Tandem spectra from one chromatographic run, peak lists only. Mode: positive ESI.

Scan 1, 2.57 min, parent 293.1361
strong (>30%): 293.1360
medium (5-30%): 80.9485 84.9603 101.0601 229.0747 233.0814 235.0948 246.8538 247.0852 264.8631

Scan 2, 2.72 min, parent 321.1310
strong (>30%): 321.1314
medium (5-30%): 80.9485 82.9455 147.0442
weak (<5%): 95.0862 139.0387 214.8095 280.0958 280.1238 312.8904

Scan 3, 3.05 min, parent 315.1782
strong (>30%): 315.1780
medium (5-30%): 80.9485 82.9456 280.1916
weak (<5%): 122.0739 156.9900 188.9277 214.1160 237.2907 297.2163

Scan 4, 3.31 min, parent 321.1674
strong (>30%): 321.1676
medium (5-30%): 80.9485 82.9456 123.0416 263.1256 280.0963
weak (<5%): 67.0547 170.1983 187.0922 202.9663

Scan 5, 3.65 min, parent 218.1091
strong (>30%): 218.1091
medium (5-30%): 153.9374 176.9721 203.0856
weak (<5%): 128.9508 146.9613 149.0124 171.9870 177.0071 194.9827

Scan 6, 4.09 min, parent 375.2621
strong (>30%): 375.2612
medium (5-30%): 80.9486 82.9455
weak (<5%): 58.0170 220.9233 306.7093

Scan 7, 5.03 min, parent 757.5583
strong (>30%): 184.0736
medium (5-30%): 86.0970 185.0773
weak (<5%): 125.0000

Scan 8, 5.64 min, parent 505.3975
strong (>30%): 240.2323 505.3979
medium (5-30%): 72.0452 266.1727 268.2636

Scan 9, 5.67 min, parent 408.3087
strong (>30%): 81.0192 94.0269 250.1779
medium (5-30%): 150.0891 164.1048 178.1203 206.1517 221.1752 236.1622 266.1727

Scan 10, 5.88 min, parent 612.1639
strong (>30%): 223.0638 225.0430 299.0618 355.0701
medium (5-30%): 91.0579 227.0222 281.0508 285.0097 297.0826 373.0808

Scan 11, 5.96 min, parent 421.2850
strong (>30%): 80.9485 90.9772 158.9642 216.9229 226.9515 251.0816 421.2846
medium (5-30%): 308.1519 309.1602 350.1991

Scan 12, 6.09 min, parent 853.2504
strong (>30%): 91.0579 356.0707 357.0685
medium (5-30%): 114.0737 167.0556 299.0610 300.0617 355.0704 358.0698 360.0294

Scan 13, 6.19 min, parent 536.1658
strong (>30%): 167.0555 299.0618
medium (5-30%): 73.0475 91.0579 149.0449 239.0950 281.0508 344.9765 359.0285 415.0368

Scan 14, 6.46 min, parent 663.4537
strong (>30%): 327.0779 383.1406 439.2034 495.2661 551.3286
medium (5-30%): 57.0707 607.3914

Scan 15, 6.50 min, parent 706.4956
strong (>30%): 439.2036 495.2662 551.3290 607.3918
medium (5-30%): 57.0707 327.0778 383.1411 663.4534

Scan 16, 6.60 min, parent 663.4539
strong (>30%): 327.0784 383.1409 439.2038 495.2661 551.3292
medium (5-30%): 57.0708 607.3913

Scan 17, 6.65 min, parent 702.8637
strong (>30%): 90.9772 158.9642 226.9516
medium (5-30%): 362.9264
weak (<5%): 294.9394

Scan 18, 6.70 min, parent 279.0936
strong (>30%): 279.0935
medium (5-30%): 219.0570 221.1148

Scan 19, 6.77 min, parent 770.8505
strong (>30%): 90.9772 158.9642 226.9516
medium (5-30%): 195.0031 362.9265 430.9149

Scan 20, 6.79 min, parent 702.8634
strong (>30%): 90.9772 158.9642 226.9516
medium (5-30%): 362.9267
weak (<5%): 294.9386

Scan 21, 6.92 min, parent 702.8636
strong (>30%): 90.9772 158.9642 226.9516
medium (5-30%): 362.9267
weak (<5%): 294.9390

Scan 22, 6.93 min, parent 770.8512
strong (>30%): 90.9772 158.9642 226.9516
medium (5-30%): 195.0029 362.9265 430.9138
weak (<5%): 294.9387

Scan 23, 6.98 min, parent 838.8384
strong (>30%): 90.9772 158.9642 226.9517
medium (5-30%): 362.9265 430.9145
weak (<5%): 294.9391

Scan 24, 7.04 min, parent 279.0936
strong (>30%): 279.0936
medium (5-30%): 219.0571 221.1149

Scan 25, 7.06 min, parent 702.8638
strong (>30%): 90.9773 158.9643 226.9518
medium (5-30%): 362.9266
weak (<5%): 294.9396

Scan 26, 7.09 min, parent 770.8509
strong (>30%): 90.9772 158.9642 226.9516
medium (5-30%): 195.0028 362.9266 430.9114

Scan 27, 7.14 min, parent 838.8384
strong (>30%): 90.9772 158.9642 226.9516
medium (5-30%): 362.9263 430.9142
weak (<5%): 294.9388

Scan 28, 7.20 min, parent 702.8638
strong (>30%): 90.9772 158.9642 226.9516
medium (5-30%): 362.9263

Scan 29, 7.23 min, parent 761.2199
strong (>30%): 80.9485 90.9772 91.0579 158.9642 216.9229 226.9516 299.0619
medium (5-30%): 167.0554 300.0629 352.8987

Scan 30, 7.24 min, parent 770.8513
strong (>30%): 90.9772 158.9641 226.9515
medium (5-30%): 195.0029 362.9263 430.9137

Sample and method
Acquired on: Q Exactive
Study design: Mouse fecal samples from ApoE knockout mice were analysed by LC-MS/MS to validate novel bile acid conjugates annotated by the COSMIC workflow. Runs include synthetic bile acid standards, fecal samples and samples spiked with standards.
Material: phenylalanine-conjugated bile acid standard
Run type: standard
Project: ApoE KO additional experiments with bile acids
MassIVE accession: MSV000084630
